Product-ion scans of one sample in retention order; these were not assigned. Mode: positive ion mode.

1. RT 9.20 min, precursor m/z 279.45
70.73 100
72.72 89
120.32 49
91.53 23
158.05 21
86.62 20
130.24 16
135.16 16
55.84 15
111.39 15
56.84 14
123.27 14
200.86 14
117.32 13

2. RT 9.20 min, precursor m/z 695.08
110.39 100
228.91 84
70.73 63
695.08 46
250.89 37
178.03 33
222.92 25
440.19 21
462.46 19
86.62 11
210.93 9
183.02 9
229.91 8
441.21 7

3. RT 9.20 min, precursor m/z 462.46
110.39 100
70.73 61
222.91 22
72.72 14
178.02 13
250.89 9
116.34 9
71.72 9
83.61 8
95.50 7
244.86 7
216.91 6
86.62 6
120.32 5

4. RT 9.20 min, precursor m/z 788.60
788.60 100
409.79 11
686.76 8
70.73 8
261.90 5
456.33 3
466.44 3
72.73 3
410.80 3
284.91 3
554.90 2
150.13 2
687.79 2
266.85 2

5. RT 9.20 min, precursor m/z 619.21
70.73 100
136.20 59
485.76 41
234.89 34
216.90 29
155.09 27
486.27 24
72.73 24
244.87 18
359.33 18
127.28 13
183.02 11
262.89 11
86.62 10

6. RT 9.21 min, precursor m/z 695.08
228.91 100
110.39 85
695.08 57
250.89 48
70.73 46
222.91 30
178.03 21
440.19 19
229.91 12
86.62 9
183.02 9
462.47 8
251.90 8
210.93 8

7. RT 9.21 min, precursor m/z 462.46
110.39 100
70.73 49
222.91 28
178.02 27
250.89 16
84.58 11
86.62 10
244.85 8
228.91 7
95.50 6
111.39 6
462.47 6
196.95 5
251.89 5

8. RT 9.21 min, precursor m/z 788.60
788.60 100
70.73 18
409.79 11
686.76 8
150.13 5
261.90 3
228.90 3
410.80 3
149.11 3
554.89 3
456.33 3
84.58 3
284.91 3
308.02 3

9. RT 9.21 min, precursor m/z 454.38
70.73 100
214.91 92
154.17 81
210.96 59
340.24 48
238.92 44
98.51 40
194.98 18
71.74 12
112.42 11
86.62 11
215.91 10
71.72 9
155.17 8

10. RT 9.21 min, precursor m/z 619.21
70.73 100
136.20 71
485.76 59
155.09 46
234.89 35
486.27 32
359.33 31
244.87 23
127.28 23
216.90 22
262.89 20
72.73 20
86.62 19
183.02 17

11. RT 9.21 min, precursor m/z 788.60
788.60 100
70.73 16
409.79 9
686.76 7
150.13 4
308.02 4
456.32 4
266.85 3
72.73 3
466.44 3
185.98 3
214.91 3
410.80 3
149.11 2

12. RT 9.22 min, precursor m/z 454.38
70.73 100
214.91 98
154.17 82
238.92 62
340.24 60
210.96 56
98.51 32
194.98 22
112.42 19
454.38 16
215.91 16
155.17 14
222.90 13
341.25 11

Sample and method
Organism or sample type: Pseudomonas aeruginosa
Acquired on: timsTOF Pro
Sample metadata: medium: LB medium; time: grown to OD600 about 2; extract: methanol; method: reversed-phase C18 LC-MS, ESI positive, timsTOF Pro; material: bacterial cell pellet; strain: isolate MHH16050
Title: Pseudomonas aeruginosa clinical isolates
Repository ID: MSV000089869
